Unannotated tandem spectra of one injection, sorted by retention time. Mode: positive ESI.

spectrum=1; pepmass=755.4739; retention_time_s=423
m/z (Th)  Relative
257.080  13
303.158  4
331.153  9
359.146  3
405.226  9
433.220  6
479.302  3
507.296  4
699.407  3
755.472  100
$$$$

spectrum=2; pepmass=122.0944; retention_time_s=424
m/z (Th)  Relative
77.038  8
79.053  17
95.047  6
105.042  14
106.063  33
107.072  40
108.074  4
120.078  21
122.094  100
$$$$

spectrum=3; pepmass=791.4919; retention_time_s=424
m/z (Th)  Relative
279.154  1
735.429  4
736.432  2
737.441  1
791.492  100
$$$$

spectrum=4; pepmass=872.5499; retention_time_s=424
m/z (Th)  Relative
123.041  2
181.082  1
195.100  1
209.077  1
237.108  1
816.491  3
817.493  2
818.500  2
819.507  1
872.550  100
$$$$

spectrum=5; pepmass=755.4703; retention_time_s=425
m/z (Th)  Relative
123.040  1
209.079  1
257.079  1
275.090  1
331.155  1
405.228  1
699.410  4
700.414  2
753.453  2
755.471  100
$$$$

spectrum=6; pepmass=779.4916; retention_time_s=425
m/z (Th)  Relative
123.040  3
195.098  2
255.117  2
381.186  2
649.354  3
721.419  2
723.430  5
776.522  4
777.478  26
779.492  100
$$$$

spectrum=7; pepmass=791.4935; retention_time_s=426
m/z (Th)  Relative
661.353  1
735.430  5
736.433  2
791.494  100
$$$$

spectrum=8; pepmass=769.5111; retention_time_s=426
m/z (Th)  Relative
287.091  29
315.086  62
333.097  100
343.154  25
351.108  55
371.149  28
379.102  60
389.159  64
435.167  28
445.222  62
$$$$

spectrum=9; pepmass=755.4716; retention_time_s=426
m/z (Th)  Relative
123.040  2
137.056  2
184.074  1
197.079  2
209.076  1
255.120  1
699.413  4
700.411  1
753.455  3
755.472  100
$$$$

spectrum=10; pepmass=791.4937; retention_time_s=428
m/z (Th)  Relative
661.357  1
735.431  5
736.433  2
737.434  1
791.493  100
$$$$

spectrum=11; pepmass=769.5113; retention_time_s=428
m/z (Th)  Relative
269.080  100
315.086  34
333.097  36
343.155  56
371.148  39
389.160  30
417.227  61
445.222  49
491.302  26
519.294  29
$$$$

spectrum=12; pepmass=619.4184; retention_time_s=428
m/z (Th)  Relative
123.040  2
137.057  2
181.081  3
209.077  2
255.119  2
329.157  3
563.358  6
617.406  11
617.474  2
619.420  100
$$$$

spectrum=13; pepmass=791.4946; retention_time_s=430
m/z (Th)  Relative
661.355  1
735.430  5
736.435  2
791.494  100
$$$$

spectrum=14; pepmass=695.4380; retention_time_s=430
m/z (Th)  Relative
123.039  26
209.075  29
237.113  28
241.082  28
269.079  100
287.092  30
323.146  28
343.153  49
417.226  27
693.210  29
$$$$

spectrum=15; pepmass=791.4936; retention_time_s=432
m/z (Th)  Relative
123.039  1
137.054  1
195.102  1
237.110  1
255.119  1
661.354  1
735.432  5
736.433  2
789.523  1
791.493  100
$$$$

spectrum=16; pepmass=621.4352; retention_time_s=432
m/z (Th)  Relative
123.040  3
193.084  2
209.076  2
211.094  2
313.160  2
329.155  3
565.372  5
618.521  3
619.424  22
621.435  100
$$$$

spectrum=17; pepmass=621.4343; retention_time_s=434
m/z (Th)  Relative
123.040  3
181.083  2
197.078  3
255.120  2
323.144  2
329.154  3
563.357  3
565.371  3
619.426  25
621.436  100
$$$$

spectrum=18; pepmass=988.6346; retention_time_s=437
m/z (Th)  Relative
932.573  1
933.575  1
986.619  25
988.635  100
$$$$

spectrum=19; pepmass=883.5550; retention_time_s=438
m/z (Th)  Relative
181.083  1
197.078  2
223.097  2
255.121  1
267.119  1
295.151  1
827.496  2
881.542  7
881.634  3
883.555  100
$$$$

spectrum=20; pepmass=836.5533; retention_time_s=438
m/z (Th)  Relative
123.041  6
197.080  5
394.200  5
484.271  7
512.257  6
586.340  8
688.404  21
689.410  9
734.481  11
836.551  100
$$$$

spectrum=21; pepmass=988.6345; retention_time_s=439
m/z (Th)  Relative
123.039  1
138.061  1
181.081  1
211.093  1
221.115  1
251.126  1
932.565  1
986.516  1
986.620  33
988.635  100
$$$$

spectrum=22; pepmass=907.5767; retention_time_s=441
m/z (Th)  Relative
123.040  1
237.111  1
255.118  1
461.232  1
849.506  1
851.511  3
852.512  1
905.433  1
905.561  28
907.576  100
$$$$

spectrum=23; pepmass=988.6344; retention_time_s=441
m/z (Th)  Relative
123.039  1
195.098  1
209.081  2
211.092  1
237.115  1
369.183  1
439.231  1
932.578  2
986.619  13
988.635  100
$$$$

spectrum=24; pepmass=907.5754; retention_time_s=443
m/z (Th)  Relative
123.039  1
137.057  1
195.097  1
197.079  1
253.106  1
849.500  1
851.516  2
852.520  1
905.559  19
907.575  100
$$$$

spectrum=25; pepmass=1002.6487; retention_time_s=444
m/z (Th)  Relative
195.098  2
944.560  2
1000.511  2
1000.635  99
1002.648  100
$$$$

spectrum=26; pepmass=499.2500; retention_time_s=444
m/z (Th)  Relative
123.040  100
137.055  32
179.066  36
181.082  58
195.098  30
197.075  35
209.076  28
237.108  36
251.124  32
255.119  27
$$$$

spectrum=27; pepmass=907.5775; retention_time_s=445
m/z (Th)  Relative
123.040  1
195.098  1
197.076  1
209.077  1
255.121  1
851.517  2
852.510  1
853.518  1
905.563  4
907.577  100
$$$$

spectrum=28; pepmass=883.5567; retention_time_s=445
m/z (Th)  Relative
253.106  1
311.091  1
385.162  3
459.237  3
487.233  2
561.298  1
827.490  2
828.503  1
881.548  3
883.556  100
$$$$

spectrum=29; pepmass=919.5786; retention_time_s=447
m/z (Th)  Relative
863.514  2
864.519  1
919.578  100
$$$$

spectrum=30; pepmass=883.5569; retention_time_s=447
m/z (Th)  Relative
123.040  1
137.055  1
195.096  1
209.079  1
223.093  1
237.111  1
827.497  2
828.495  2
881.547  2
883.557  100
$$$$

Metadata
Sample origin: Pseudogymnoascus pannorum
MS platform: impact HD
Study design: Diverse fungal isolates were grown on a Cheerios-based medium and their extracts profiled by LC-MS/MS for GNPS molecular networking. Runs include fungal samples, medium controls, blanks and pooled QC.
Preparation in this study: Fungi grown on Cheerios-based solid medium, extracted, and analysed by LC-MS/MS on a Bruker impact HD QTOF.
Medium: Cheerios-based medium
Material: fungal culture extract
Data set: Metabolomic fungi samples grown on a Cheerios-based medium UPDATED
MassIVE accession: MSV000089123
